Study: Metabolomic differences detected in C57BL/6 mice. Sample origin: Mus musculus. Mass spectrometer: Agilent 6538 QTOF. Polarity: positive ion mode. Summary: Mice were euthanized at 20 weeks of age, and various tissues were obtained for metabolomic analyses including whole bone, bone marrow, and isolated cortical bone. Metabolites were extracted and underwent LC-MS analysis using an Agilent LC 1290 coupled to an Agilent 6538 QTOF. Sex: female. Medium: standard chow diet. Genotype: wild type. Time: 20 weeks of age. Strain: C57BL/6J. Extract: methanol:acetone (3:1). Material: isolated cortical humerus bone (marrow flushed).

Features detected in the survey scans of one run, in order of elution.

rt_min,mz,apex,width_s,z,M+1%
2.55,157.140,4.5e3,19,-,-
2.55,855.791,4.0e3,5,-,-
2.55,277.917,3.9e3,11,-,-
2.55,1076.747,2.7e3,8,-,-
2.55,854.778,2.3e3,10,-,-
2.55,324.322,1.8e3,19,-,-
2.55,828.782,1.8e3,10,-,-
2.55,692.799,1.7e3,8,-,-
2.55,404.926,1.6e3,16,-,-
2.55,318.884,1.5e3,8,-,-
2.57,132.099,3.6e3,54,-,-
2.57,507.292,3.2e3,29,2,65
2.57,1093.754,2.6e3,22,-,-
2.57,213.144,2.5e3,37,-,-
2.57,296.289,2.4e3,48,-,-
2.57,574.857,2.2e3,22,-,-
2.57,743.795,2.1e3,20,-,-
2.57,1212.721,2.0e3,12,-,-
2.57,1365.678,1.5e3,11,-,-
2.57,828.772,1.4e3,10,-,-
2.59,1021.617,6.2e3,27,1,58
2.59,532.355,3.9e3,31,-,-
2.59,149.110,3.1e3,52,-,-
2.59,319.953,2.9e3,12,-,-
2.59,590.835,2.7e3,19,-,-
2.59,472.913,2.3e3,11,-,-
2.59,616.839,1.9e3,16,-,-
2.59,454.861,1.9e3,7,-,-
2.59,794.787,1.9e3,8,-,-
2.59,769.798,1.9e3,14,-,-
2.59,455.930,1.7e3,12,-,-
2.59,922.763,1.7e3,11,-,-
2.59,1075.729,1.3e3,8,-,-
2.62,362.924,3.8e3,14,-,-
2.62,972.635,3.4e3,14,1,56
2.62,685.350,3.0e3,15,-,-
2.62,490.306,2.4e3,14,-,-
2.62,534.282,2.3e3,10,-,-
2.62,480.857,2.0e3,7,-,-
2.62,526.833,1.9e3,11,-,-
2.62,557.874,1.9e3,8,-,-
2.62,336.918,1.8e3,10,-,-
2.62,684.822,1.7e3,20,-,-
2.62,973.762,1.7e3,14,-,-
2.62,412.872,1.7e3,23,-,-
2.62,888.776,1.6e3,11,-,-
2.62,229.149,1.6e3,48,-,-
2.62,344.887,1.5e3,26,-,-
2.62,560.497,1.5e3,15,-,-
2.62,395.886,1.5e3,15,-,-
2.62,1058.728,1.5e3,8,-,-
2.62,369.880,1.4e3,12,-,-
2.64,476.292,8.0e3,14,2,74
2.64,259.909,6.6e3,25,-,-
2.64,518.334,3.4e3,12,2,55
2.64,302.965,3.4e3,19,-,-
2.64,297.974,2.7e3,19,-,-
2.64,254.244,2.7e3,65,-,-
2.64,489.298,2.5e3,20,-,-
2.64,837.787,2.1e3,8,-,-
2.64,417.287,2.1e3,11,-,-
2.64,370.951,1.8e3,7,-,-
2.64,126.973,1.6e3,18,-,-
2.66,242.922,6.9e3,16,-,-
2.66,573.315,4.9e3,22,-,-
2.66,505.797,3.9e3,8,-,-
2.66,151.126,3.8e3,15,-,-
2.66,576.885,2.8e3,14,-,-
2.66,263.200,2.2e3,35,-,-
2.66,605.267,1.8e3,10,-,-
2.66,929.595,1.4e3,10,-,-
2.66,1016.661,1.3e3,15,-,-
2.66,473.813,1.3e3,18,-,-
2.68,338.958,4.7e3,15,-,-
2.68,516.261,3.0e3,11,-,-
2.68,484.279,2.9e3,7,-,-
2.68,506.791,2.8e3,20,-,-
2.68,464.248,2.8e3,7,-,-
2.68,454.164,2.7e3,8,-,-
2.68,333.969,2.2e3,26,-,-
2.68,461.188,2.2e3,12,-,-
2.68,314.187,1.9e3,30,-,-
2.68,622.908,1.6e3,8,-,-
2.68,491.924,1.5e3,8,-,-
2.68,581.807,1.4e3,7,-,-
2.68,312.359,1.3e3,12,-,-
2.71,368.417,6.0e3,34,-,-
2.71,372.232,4.3e3,7,-,-
2.71,905.510,3.9e3,10,1,41
2.71,259.108,1.8e3,20,-,-
2.71,173.131,1.5e3,5,-,-
2.71,611.314,1.4e3,12,-,-
2.73,407.014,4.8e3,12,-,-
2.73,439.141,3.2e3,10,-,-
2.73,361.005,2.2e3,11,-,-
2.73,106.952,2.2e3,19,-,-
2.73,517.344,1.7e3,15,-,-
2.73,555.232,1.5e3,10,-,-
2.73,257.069,1.3e3,15,-,-
2.75,449.021,6.6e3,11,-,-
2.75,354.931,3.2e3,7,-,-
2.75,198.978,2.8e3,18,-,-
2.75,584.865,2.5e3,10,-,-
2.75,141.105,1.9e3,18,-,-
2.75,495.827,1.8e3,16,-,-
2.75,551.885,1.8e3,8,-,-
2.75,101.114,1.7e3,8,-,-
2.75,349.943,1.4e3,5,-,-
2.77,562.360,5.9e3,11,2,62
2.77,332.953,3.6e3,14,-,-
2.77,135.102,2.9e3,33,-,-
2.77,358.143,2.2e3,16,-,-
2.77,570.845,1.7e3,11,-,-
2.77,306.158,1.7e3,15,-,-
2.77,371.011,1.6e3,10,-,-
2.77,423.999,1.5e3,5,-,-
2.77,641.358,1.4e3,5,-,-
2.80,142.119,2.8e3,69,-,-
2.80,466.010,2.0e3,14,-,-
2.80,529.814,1.8e3,19,-,-
2.80,471.069,1.7e3,5,-,-
2.80,131.157,1.7e3,10,-,-
2.80,276.898,1.5e3,14,-,-
2.80,165.135,1.5e3,33,-,-
2.80,214.951,1.4e3,7,-,-
2.80,381.033,1.3e3,8,-,-
2.82,212.951,7.4e3,18,-,-
2.82,527.815,6.3e3,16,-,-
2.82,398.020,3.1e3,14,-,-
2.82,505.219,3.0e3,12,-,-
2.82,548.842,2.8e3,26,-,-
2.82,133.956,2.6e3,42,-,-
2.82,461.307,2.5e3,14,-,-
2.82,167.134,1.8e3,25,-,-
2.82,511.311,1.7e3,14,-,-
2.82,335.165,1.5e3,11,-,-
2.82,533.993,1.4e3,14,-,-
2.84,541.833,7.6e3,25,1,27
2.84,1037.587,5.6e3,15,1,61
2.84,506.290,4.9e3,16,-,-
2.84,459.211,4.1e3,11,-,-
2.84,174.998,3.7e3,14,-,-
2.84,498.806,3.1e3,15,-,-
2.84,540.854,2.1e3,7,-,-
2.84,248.060,1.9e3,16,-,-
2.84,539.779,1.8e3,12,-,-
2.84,355.948,1.8e3,20,-,-
2.84,517.352,1.6e3,12,-,-
2.84,1023.619,1.4e3,10,-,-
2.86,486.264,7.2e3,15,2,67
2.86,437.350,7.0e3,8,-,-
2.86,583.285,6.5e3,25,-,-
2.86,520.823,4.9e3,20,2,38
2.86,949.537,4.7e3,14,1,43
2.86,427.098,3.1e3,12,-,-
2.86,603.318,2.9e3,16,1,55
2.86,595.332,2.8e3,27,-,-
2.86,533.840,2.6e3,25,-,-
2.86,548.337,2.5e3,14,-,-
2.86,330.021,2.2e3,18,-,-
2.86,413.997,2.0e3,15,-,-
2.86,354.938,1.7e3,11,-,-
2.86,628.328,1.3e3,12,-,-
2.89,157.140,2.6e3,10,-,-
2.89,377.146,2.1e3,18,-,-
2.89,218.103,2.0e3,15,-,-
2.89,233.061,1.9e3,18,-,-
2.89,458.094,1.5e3,7,-,-
2.89,208.916,1.5e3,5,-,-
2.89,190.155,1.3e3,10,-,-
2.91,139.910,6.4e3,19,-,-
2.91,599.259,3.4e3,19,1,44
2.91,532.973,2.3e3,18,-,-
2.91,344.990,1.9e3,10,-,-
2.91,180.142,1.9e3,22,-,-
2.91,168.097,1.6e3,20,-,-
2.91,549.967,1.4e3,12,-,-
2.91,548.948,1.3e3,11,-,-
2.91,399.305,1.3e3,8,-,-
2.93,464.990,2.9e3,34,-,-
2.93,517.835,2.5e3,7,-,-
2.93,250.075,2.0e3,23,-,-
2.93,649.291,1.7e3,10,-,-
2.93,344.164,1.4e3,12,-,-
2.96,312.021,6.5e3,20,-,-
2.96,327.996,2.5e3,22,-,-
2.96,525.205,1.9e3,16,-,-
2.96,168.133,1.8e3,16,-,-
2.96,573.899,1.7e3,7,-,-
2.96,290.043,1.5e3,8,-,-
2.98,542.343,4.9e3,16,-,-
2.98,126.089,4.3e3,37,-,-
2.98,592.357,3.8e3,11,-,-
2.98,275.072,3.0e3,16,-,-
2.98,686.580,1.9e3,19,-,-
2.98,600.963,1.8e3,26,-,-
3.00,147.087,7.7e3,60,-,-
3.00,576.376,4.5e3,11,2,56
3.00,549.828,4.2e3,20,2,79
3.00,282.277,3.6e3,27,-,-
3.00,297.050,2.7e3,19,-,-
3.00,559.312,2.1e3,19,-,-
3.00,670.599,1.5e3,22,-,-
3.02,584.369,5.2e3,15,-,-
3.02,380.008,5.0e3,40,-,-
3.02,447.997,3.5e3,25,-,-
3.02,570.853,2.7e3,8,-,-
3.02,502.003,2.0e3,33,-,-
3.02,583.973,2.0e3,7,-,-
3.02,668.943,1.4e3,15,-,-
3.05,385.171,8.2e3,7,-,-
3.05,643.288,3.6e3,22,1,49
3.05,553.807,3.2e3,19,-,-
3.05,1081.614,3.2e3,19,1,61
3.05,617.348,2.7e3,20,-,-
3.05,395.983,2.3e3,22,-,-
3.05,369.980,2.0e3,15,-,-
3.05,995.567,1.6e3,10,-,-
3.05,379.188,1.6e3,12,-,-
3.07,477.302,6.3e3,11,-,-
3.07,387.133,5.3e3,11,-,-
3.07,373.118,5.1e3,22,-,-
3.07,320.090,4.6e3,18,-,-
3.07,627.308,4.1e3,14,-,-
3.07,401.148,3.0e3,10,-,-
3.07,516.261,2.9e3,11,-,-
3.07,1065.643,2.5e3,41,1,51
3.07,581.321,1.8e3,14,-,-
3.07,442.120,1.8e3,23,-,-
3.07,561.791,1.8e3,12,-,-
3.07,521.148,1.7e3,7,-,-
3.07,523.103,1.7e3,5,-,-
3.07,597.336,1.3e3,19,-,-
3.09,539.222,5.2e3,16,1,40
3.09,481.383,4.6e3,11,-,-
3.09,425.131,3.9e3,10,-,-
3.09,352.988,3.4e3,15,-,-
3.09,617.340,2.7e3,20,-,-
3.09,493.113,2.3e3,14,-,-
3.09,441.104,2.2e3,5,-,-
3.09,625.333,2.2e3,19,-,-
3.09,571.843,2.2e3,7,-,-
3.09,536.286,1.9e3,18,-,-
3.09,564.853,1.8e3,15,-,-
3.09,128.104,1.7e3,15,-,-
3.09,285.000,1.6e3,11,-,-
3.09,456.131,1.6e3,11,-,-
3.09,312.359,1.3e3,12,-,-
3.11,528.302,7.0e3,18,2,48
3.11,343.126,5.7e3,11,-,-
3.11,151.126,4.6e3,86,-,-
3.11,336.064,3.4e3,20,-,-
3.11,359.098,2.5e3,16,-,-
3.11,163.125,2.4e3,64,-,-
3.11,503.235,2.4e3,12,-,-
3.11,346.012,2.0e3,8,-,-
3.11,364.024,1.7e3,8,-,-
3.14,212.997,4.8e3,23,-,-
3.14,176.141,4.8e3,83,-,-
3.14,459.270,3.8e3,11,-,-
3.14,411.115,2.0e3,15,-,-
3.14,446.982,1.9e3,22,-,-
3.16,549.241,6.6e3,14,-,-
3.16,234.976,6.4e3,26,-,-
3.16,378.992,3.3e3,12,-,-
3.16,515.985,2.6e3,44,-,-
3.16,583.973,1.7e3,22,-,-
3.16,296.038,1.5e3,11,-,-
3.16,252.987,1.4e3,10,-,-
3.16,369.425,1.3e3,18,-,-
3.18,260.050,3.3e3,16,-,-
3.18,620.905,2.7e3,20,-,-
3.18,200.064,2.1e3,26,-,-
3.18,169.032,1.8e3,44,-,-
3.18,286.947,1.5e3,35,-,-
3.21,606.380,6.3e3,12,2,66
3.21,598.391,5.8e3,12,2,61
3.21,521.252,2.6e3,8,-,-
3.21,157.140,2.4e3,23,-,-
3.21,270.975,2.0e3,20,-,-
3.21,527.807,1.8e3,8,-,-
3.21,583.873,1.7e3,12,-,-
3.21,279.090,1.7e3,12,-,-
3.23,250.950,2.9e3,31,-,-
3.23,257.108,2.5e3,16,-,-
3.23,302.965,2.1e3,26,-,-
3.23,523.804,1.4e3,10,-,-
3.25,135.102,4.9e3,82,-,-
3.25,104.958,4.5e3,93,-,-
3.25,538.778,4.2e3,11,-,-
3.25,584.377,2.8e3,18,-,-
3.25,561.296,2.8e3,10,-,-
3.25,537.221,2.4e3,10,-,-
3.25,531.857,2.2e3,31,-,-
3.25,802.797,1.8e3,7,-,-
3.25,256.957,1.6e3,11,-,-
3.25,284.326,1.5e3,18,-,-
3.25,113.050,1.4e3,27,-,-
3.25,424.027,1.3e3,10,-,-
3.27,592.366,4.1e3,20,2,61
3.27,119.123,3.7e3,23,-,-
3.27,563.853,3.1e3,19,2,91
3.27,640.812,1.9e3,14,-,-
3.27,603.335,1.5e3,15,-,-
3.27,683.803,1.5e3,16,-,-
3.27,505.860,1.4e3,19,-,-
3.27,629.889,1.4e3,16,-,-
3.27,142.945,1.3e3,19,-,-
3.30,378.897,4.8e3,22,-,-
3.30,600.349,3.0e3,19,2,69
3.30,671.337,2.7e3,31,-,-
3.30,268.257,2.3e3,41,-,-
3.30,514.864,2.3e3,14,-,-
3.30,647.343,2.0e3,18,2,97
3.32,687.309,3.4e3,14,-,-
3.32,227.158,3.1e3,89,-,-
3.32,463.873,2.9e3,41,-,-
3.32,454.164,2.7e3,31,-,-
3.32,190.140,2.4e3,11,-,-
3.32,275.886,2.1e3,33,-,-
3.32,150.972,2.1e3,14,-,-
3.32,270.969,2.1e3,22,-,-
3.32,146.978,1.9e3,11,-,-
3.32,315.156,1.7e3,26,-,-
3.32,751.803,1.5e3,12,-,-
3.32,702.859,1.4e3,23,-,-
3.32,455.166,1.4e3,15,-,-
3.32,855.817,1.3e3,30,-,-
3.34,550.318,6.0e3,23,2,73
3.34,558.301,3.5e3,14,2,61
3.34,541.388,3.0e3,11,-,-
3.34,213.144,2.3e3,27,-,-
3.34,667.837,2.0e3,29,-,-
3.34,615.820,1.7e3,14,-,-
3.34,285.006,1.5e3,14,-,-
3.34,752.804,1.4e3,14,-,-
3.34,372.238,1.4e3,18,-,-
3.36,593.263,7.3e3,12,-,-
3.36,548.353,7.0e3,14,-,-
3.36,498.992,3.8e3,34,-,-
3.36,437.190,2.5e3,22,-,-
3.36,540.887,1.9e3,14,-,-
3.36,164.925,1.6e3,33,-,-
3.36,719.843,1.6e3,33,-,-
3.39,620.402,4.5e3,19,1,36
3.39,431.010,3.7e3,26,-,-
3.39,609.244,3.2e3,11,-,-
3.39,549.364,2.4e3,7,-,-
3.39,640.821,2.0e3,8,-,-
3.39,545.815,1.4e3,16,-,-
3.39,561.791,1.3e3,15,-,-
3.41,553.308,7.7e3,22,-,-
3.41,453.157,6.5e3,10,-,-
3.41,311.008,4.5e3,38,-,-
3.41,240.230,1.8e3,22,-,-
3.41,260.892,1.5e3,14,-,-
3.41,768.776,1.4e3,14,-,-
3.41,141.908,1.3e3,20,-,-
3.43,628.389,7.6e3,19,2,53
3.43,139.914,4.7e3,15,-,-
3.43,561.288,4.4e3,11,-,-
3.43,244.921,3.0e3,30,-,-
3.43,1081.618,2.9e3,15,-,-
3.43,564.845,2.8e3,8,-,-
3.43,581.254,2.8e3,8,-,-
3.43,563.845,2.7e3,16,-,-
3.43,580.818,2.2e3,15,-,-
3.43,126.089,2.1e3,11,-,-
3.43,725.789,2.0e3,23,-,-
3.43,233.024,2.0e3,10,-,-
3.43,802.788,2.0e3,11,-,-
3.43,438.850,1.7e3,18,-,-
3.46,352.897,4.9e3,27,-,-
3.46,572.333,4.7e3,10,-,-
3.46,636.883,3.1e3,23,-,-
3.48,604.318,7.4e3,22,2,90
3.48,734.812,2.8e3,22,-,-
3.48,566.979,2.4e3,37,-,-
3.48,622.865,2.3e3,7,-,-
3.48,599.846,2.2e3,37,-,-
3.48,996.723,1.6e3,16,-,-
3.48,896.797,1.5e3,22,-,-
3.50,131.959,5.2e3,48,-,-
3.50,614.371,5.0e3,25,2,79
3.50,567.336,4.6e3,23,-,-
3.50,658.389,3.8e3,18,2,77
3.50,144.977,3.5e3,41,-,-
3.50,658.888,3.0e3,14,-,-
3.50,149.115,2.2e3,8,-,-
3.50,395.886,2.2e3,20,-,-
3.50,608.969,2.1e3,18,-,-
3.50,157.136,1.9e3,11,-,-
3.50,955.754,1.7e3,25,-,-
3.50,981.766,1.4e3,20,-,-
3.50,600.826,1.4e3,15,-,-
3.50,608.309,1.3e3,14,-,-
3.50,920.729,1.3e3,15,-,-
3.52,328.059,4.2e3,15,-,-
3.52,394.869,3.3e3,18,-,-
3.52,657.809,2.1e3,23,-,-
